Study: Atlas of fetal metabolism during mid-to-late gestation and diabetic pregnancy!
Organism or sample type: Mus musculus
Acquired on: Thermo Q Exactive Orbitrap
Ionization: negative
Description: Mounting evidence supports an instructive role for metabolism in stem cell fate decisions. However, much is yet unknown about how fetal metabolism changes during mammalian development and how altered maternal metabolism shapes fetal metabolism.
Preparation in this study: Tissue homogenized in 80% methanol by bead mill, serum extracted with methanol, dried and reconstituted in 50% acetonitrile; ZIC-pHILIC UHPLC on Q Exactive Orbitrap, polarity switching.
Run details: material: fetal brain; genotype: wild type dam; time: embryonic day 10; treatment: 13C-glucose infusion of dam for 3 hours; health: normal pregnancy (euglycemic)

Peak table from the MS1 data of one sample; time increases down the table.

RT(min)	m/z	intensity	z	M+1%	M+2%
11.35	192.9186	5.1e4	-	-	-
11.35	159.1127	4.8e4	-	-	-
11.35	196.9279	4.1e4	-	-	-
11.35	124.0060	3.7e4	-	-	-
11.35	286.0126	3.3e4	-	-	-
11.35	116.9816	3.0e4	-	-	-
11.35	184.0602	2.2e4	-	-	-
11.35	279.0723	1.9e4	-	-	-
11.35	189.0032	1.4e4	-	-	-
11.35	428.0153	1.4e4	-	-	-
11.35	312.9024	1.2e4	-	-	-
11.35	141.9651	1.1e4	-	-	-
11.35	294.8675	1.1e4	-	-	-
11.35	185.9410	9.6e3	-	-	-
11.40	96.9587	7.0e4	-	-	-
11.40	176.9409	6.6e4	-	-	-
11.40	216.9146	2.5e4	-	-	-
11.40	208.9338	2.0e4	-	-	-
11.40	214.9386	1.9e4	-	-	-
11.40	184.9529	1.7e4	-	-	-
11.40	264.9078	1.6e4	-	-	-
11.46	160.8913	3.0e4	-	-	-
11.46	315.8477	2.2e4	-	-	-
11.46	325.1836	1.8e4	-	-	-
11.46	278.8899	1.6e4	-	-	-
11.46	320.8500	1.4e4	-	-	-
11.46	210.0037	1.3e4	-	-	-
11.46	408.8899	1.1e4	-	-	-
11.46	178.9386	1.1e4	-	-	-
11.52	579.0258	2.4e5	1	36	25
11.52	240.8701	1.9e5	-	-	-
11.52	238.8694	1.4e5	-	-	-
11.52	237.8705	1.3e5	-	-	-
11.52	234.8714	1.2e5	-	-	-
11.52	585.0458	8.8e4	1	24	17
11.52	236.8696	7.7e4	-	-	-
11.52	239.8707	7.6e4	-	-	-
11.52	242.8722	7.5e4	-	-	-
11.52	582.0357	6.1e4	1	55	-
11.52	162.8921	4.3e4	-	-	-
11.52	584.0424	3.3e4	-	-	-
11.52	318.8475	3.2e4	-	-	-
11.52	197.0082	3.1e4	-	-	-
11.52	411.0889	2.9e4	-	-	-
11.52	159.8927	2.8e4	-	-	-
11.52	163.9978	2.5e4	-	-	-
11.52	156.8936	2.2e4	-	-	-
11.52	127.0135	2.2e4	-	-	-
11.52	316.8469	2.1e4	-	-	-
11.52	312.8488	1.7e4	-	-	-
11.52	161.8927	1.7e4	-	-	-
11.52	289.0093	1.7e4	-	-	-
11.52	242.9132	1.7e4	-	-	-
11.52	164.8942	1.6e4	-	-	-
11.52	158.8918	1.5e4	-	-	-
11.52	317.8475	1.4e4	-	-	-
11.52	241.8694	1.1e4	-	-	-
11.58	601.0094	3.3e4	-	-	-
11.58	314.8472	1.4e4	-	-	-
11.58	297.1524	1.3e4	-	-	-
11.58	166.0134	1.1e4	-	-	-
11.58	188.9535	9.5e3	-	-	-
11.64	236.9207	1.8e4	-	-	-
11.64	145.0129	1.7e4	-	-	-
11.64	236.0395	1.7e4	-	-	-
11.64	167.9430	1.5e4	-	-	-
11.64	524.9913	1.5e4	-	-	-
11.64	274.9060	1.3e4	-	-	-
11.64	152.9699	1.2e4	-	-	-
11.64	112.0139	1.1e4	-	-	-
11.70	521.9820	9.2e4	1	24	21
11.70	543.9502	6.5e4	1	37	21
11.70	156.0038	6.1e4	-	-	-
11.70	233.0296	3.1e4	-	-	-
11.70	204.9122	2.7e4	-	-	-
11.70	271.4724	2.4e4	-	-	-
11.70	258.8912	2.1e4	-	-	-
11.70	240.8892	1.6e4	-	-	-
11.70	282.9059	1.5e4	-	-	-
11.70	184.9366	1.3e4	-	-	-
11.70	526.9988	1.1e4	-	-	-
11.70	190.9178	1.0e4	-	-	-
11.70	280.9036	9.6e3	-	-	-
11.70	525.9947	9.4e3	-	-	-
11.76	224.9149	5.4e4	-	-	-
11.76	222.9143	4.3e4	-	-	-
11.76	180.9570	4.2e4	-	-	-
11.76	228.9313	2.5e4	-	-	-
11.76	246.9293	2.0e4	-	-	-
11.76	268.0708	2.0e4	-	-	-
11.76	171.0288	1.9e4	-	-	-
11.76	134.9717	1.8e4	-	-	-
11.76	290.0288	1.5e4	-	-	-
11.76	210.9167	1.4e4	-	-	-
11.76	272.0182	1.1e4	-	-	-
11.76	172.9753	1.1e4	-	-	-
11.76	300.9023	1.1e4	-	-	-
11.76	165.9422	1.1e4	-	-	-
11.76	546.9611	1.0e4	-	-	-
11.76	172.9162	1.0e4	-	-	-
11.76	312.0103	9.9e3	-	-	-
11.76	244.9050	9.5e3	-	-	-
11.76	214.9260	9.5e3	-	-	-
11.76	206.9365	9.4e3	-	-	-
11.76	214.9330	8.8e3	-	-	-
11.82	485.1976	3.1e4	-	-	-
11.82	173.0354	2.0e4	-	-	-
11.82	132.9830	1.9e4	-	-	-
11.82	182.9763	1.7e4	-	-	-
11.82	345.1272	1.6e4	-	-	-
11.82	310.9016	1.3e4	-	-	-
11.82	194.9511	1.2e4	-	-	-
11.82	75.9932	9.8e3	-	-	-
11.82	313.9303	9.5e3	-	-	-
11.82	177.9417	9.4e3	-	-	-
11.87	323.1452	8.8e4	1	13	-
11.87	127.0388	1.0e4	-	-	-
11.87	320.8948	1.0e4	-	-	-
11.87	421.1221	9.5e3	-	-	-
11.87	166.1097	9.4e3	-	-	-
11.93	290.8932	2.4e4	-	-	-
11.93	233.9235	1.2e4	-	-	-
11.93	345.0287	1.1e4	-	-	-
11.93	94.9761	1.1e4	-	-	-
11.93	155.9457	1.1e4	-	-	-
11.99	154.9460	1.1e5	-	-	-
11.99	232.9239	8.3e4	-	-	-
11.99	173.9564	7.6e4	1	17	-
11.99	174.9536	5.0e4	-	-	-
11.99	196.9022	4.9e4	-	-	-
11.99	309.0523	2.8e4	-	-	-
11.99	343.0625	2.4e4	-	-	-
11.99	321.0138	1.9e4	-	-	-
11.99	230.9854	1.4e4	-	-	-
12.05	195.9048	2.1e5	1	7	-
12.05	140.9816	1.1e5	-	-	-
12.05	183.0282	1.0e5	-	-	-
12.05	192.9104	6.4e4	-	-	-
12.05	265.0448	6.0e4	-	-	-
12.05	114.9327	5.0e4	-	-	-
12.05	397.0397	3.5e4	-	-	-
12.05	327.0309	2.0e4	-	-	-
12.05	378.9981	1.5e4	-	-	-
12.05	226.1077	1.4e4	-	-	-
12.05	437.1469	1.3e4	-	-	-
12.05	116.9607	1.3e4	-	-	-
12.05	357.0262	1.2e4	-	-	-
12.05	139.9740	1.0e4	-	-	-
12.05	386.1811	9.7e3	-	-	-
12.10	185.0895	2.4e5	1	6	-
12.10	313.1851	2.2e5	1	14	-
12.10	203.0877	1.7e5	1	11	14
12.10	117.9273	1.1e5	-	-	-
12.10	219.0654	1.1e5	-	-	-
12.10	154.0608	1.1e5	-	-	-
12.10	229.0797	1.0e5	-	-	-
12.10	331.1831	9.0e4	1	23	-
12.10	241.0854	8.5e4	-	-	-
12.10	182.9905	7.4e4	-	-	-
12.10	287.0385	7.1e4	-	-	-
12.10	115.9193	7.1e4	-	-	-
12.10	182.9557	6.9e4	-	-	-
12.10	411.1492	5.7e4	1	23	-
12.10	433.1435	5.7e4	-	-	-
12.10	243.0744	5.5e4	-	-	-
12.10	243.0806	5.4e4	-	-	-
12.10	245.0228	5.3e4	-	-	-
12.10	238.1270	5.2e4	-	-	-
12.10	385.0150	4.7e4	-	-	-
12.10	269.0725	4.6e4	-	-	-
12.10	321.0591	4.4e4	-	-	-
12.10	291.2033	4.3e4	-	-	-
12.10	291.0546	4.3e4	-	-	-
12.10	371.1753	4.2e4	-	-	-
12.10	118.0496	4.0e4	-	-	-
12.10	223.0871	3.8e4	-	-	-
12.10	356.1855	3.7e4	-	-	-
12.10	146.0940	3.7e4	-	-	-
12.10	293.1754	3.6e4	-	-	-
12.10	427.1267	3.5e4	-	-	-
12.10	212.0880	3.4e4	-	-	-
12.10	347.1604	3.4e4	-	-	-
12.10	281.0303	3.3e4	-	-	-
12.10	413.1313	3.1e4	-	-	-
12.10	353.1775	2.9e4	-	-	-
12.10	182.9740	2.9e4	-	-	-
12.10	433.1304	2.6e4	-	-	-
12.10	455.1259	2.6e4	-	-	-
12.10	196.8938	2.4e4	-	-	-
12.10	381.2022	2.3e4	-	-	-
12.10	363.0206	2.3e4	-	-	-
12.10	419.1490	2.1e4	-	-	-
12.10	340.1832	2.1e4	-	-	-
12.10	156.0654	2.0e4	-	-	-
12.10	476.1443	2.0e4	-	-	-
12.10	345.0590	1.9e4	-	-	-
12.10	303.0123	1.8e4	-	-	-
12.10	170.0811	1.8e4	-	-	-
12.10	245.0538	1.7e4	-	-	-
12.10	397.1670	1.7e4	-	-	-
